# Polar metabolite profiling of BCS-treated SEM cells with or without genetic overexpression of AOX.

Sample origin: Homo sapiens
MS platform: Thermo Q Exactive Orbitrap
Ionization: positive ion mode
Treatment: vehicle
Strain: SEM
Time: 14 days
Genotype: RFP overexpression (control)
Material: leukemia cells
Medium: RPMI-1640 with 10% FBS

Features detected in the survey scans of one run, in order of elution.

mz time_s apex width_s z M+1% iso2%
316.783 1125 1.7e5 19 - - -
180.871 1125 1.2e5 19 - - -
558.659 1125 7.2e4 23 - - -
234.839 1125 6.5e4 19 - - -
622.720 1125 6.1e4 23 - - -
644.703 1125 6.0e4 26 - - -
176.868 1125 5.7e4 14 - - -
476.741 1125 4.8e4 20 - - -
378.783 1125 4.7e4 17 - - -
222.112 1125 4.4e4 96 - - -
338.829 1125 4.3e4 12 - - -
314.786 1127 3.9e5 19 - - -
376.785 1127 1.2e5 19 - - -
436.723 1127 1.1e5 22 - - -
172.096 1127 4.3e4 92 - - -
370.751 1128 1.0e5 17 - - -
414.741 1128 7.1e4 20 - - -
172.919 1128 6.2e4 25 - - -
393.289 1128 5.8e4 101 - - -
660.678 1128 5.6e4 20 - - -
598.679 1128 4.9e4 22 - - -
682.656 1128 4.8e4 22 - - -
782.612 1128 4.7e4 17 - - -
536.681 1128 4.3e4 19 - - -
363.170 1128 4.1e4 86 - - -
560.722 1130 7.9e4 22 - - -
498.724 1131 5.7e4 23 - - -
576.697 1131 4.1e4 17 - - -
388.802 1144 9.0e4 20 - - -
139.111 1145 4.0e4 95 - - -
158.165 1147 8.2e4 96 - - -
161.164 1147 7.1e4 104 - - -
428.794 1147 5.9e4 19 - - -
250.891 1148 3.3e5 20 - - -
290.883 1148 2.2e5 20 - - -
274.910 1148 2.1e5 8 - - -
306.857 1148 1.7e5 16 - - -
184.919 1148 1.7e5 23 - - -
356.854 1148 1.2e5 19 - - -
372.827 1148 9.8e4 14 - - -
340.880 1148 9.5e4 8 - - -
412.820 1148 7.3e4 9 - - -
462.818 1148 6.7e4 9 - - -
494.766 1148 5.2e4 9 - - -
478.791 1148 4.8e4 14 - - -
334.872 1148 4.1e4 20 - - -
130.086 1153 4.3e4 95 - - -
228.195 1155 1.9e5 104 - - -
312.899 1155 4.1e4 56 - - -
399.248 1156 1.1e5 102 - - -
172.133 1159 1.1e5 105 - - -
152.128 1161 7.3e4 102 - - -
164.066 1162 1.2e5 78 - - -
115.123 1167 1.2e5 107 - - -
239.127 1167 5.6e4 93 - - -
168.946 1169 4.3e5 6 - - -
143.154 1169 1.3e5 66 - - -
149.059 1170 1.2e5 107 - - -
144.138 1170 8.5e4 93 - - -
151.111 1170 5.3e4 98 - - -
170.117 1170 4.5e4 95 - - -
171.112 1172 3.7e5 108 - - -
244.190 1172 1.0e5 99 - - -
250.987 1172 5.8e4 99 - - -
182.165 1172 4.8e4 89 - - -
157.133 1173 5.8e4 98 - - -
190.049 1173 5.3e4 98 - - -
132.102 1173 4.7e4 93 - - -
140.126 1173 4.6e4 66 - - -
139.075 1173 4.0e4 93 - - -
167.154 1175 4.2e4 89 - - -
274.910 1177 3.5e5 6 - - -
340.880 1177 1.7e5 6 - - -
380.872 1177 1.2e5 6 - - -
446.844 1177 7.8e4 16 - - -
180.044 1177 4.9e4 56 - - -
161.050 1180 1.3e5 64 - - -
210.196 1180 5.0e4 63 - - -
202.921 1181 6.9e4 45 - - -
168.946 1184 6.1e5 6 - - -
144.982 1184 3.5e5 58 - - -
340.880 1184 3.4e5 6 - - -
380.872 1184 2.1e5 6 - - -
446.844 1184 1.5e5 14 - - -
140.971 1184 1.3e5 20 - - -
318.898 1184 1.3e5 6 - - -
208.938 1184 1.1e5 11 - - -
486.837 1184 9.3e4 16 - - -
296.916 1184 8.3e4 8 - - -
424.862 1184 8.2e4 11 - - -
180.964 1184 7.0e4 20 - - -
396.846 1184 6.6e4 8 - - -
116.107 1184 6.1e4 102 - - -
75.100 1184 6.0e4 105 - - -
314.901 1184 4.7e4 9 - - -
292.907 1184 4.2e4 19 - - -
146.980 1186 1.3e5 50 - - -
119.039 1186 7.0e4 59 - - -
296.924 1187 1.4e5 45 - - -
378.871 1187 4.9e4 52 - - -
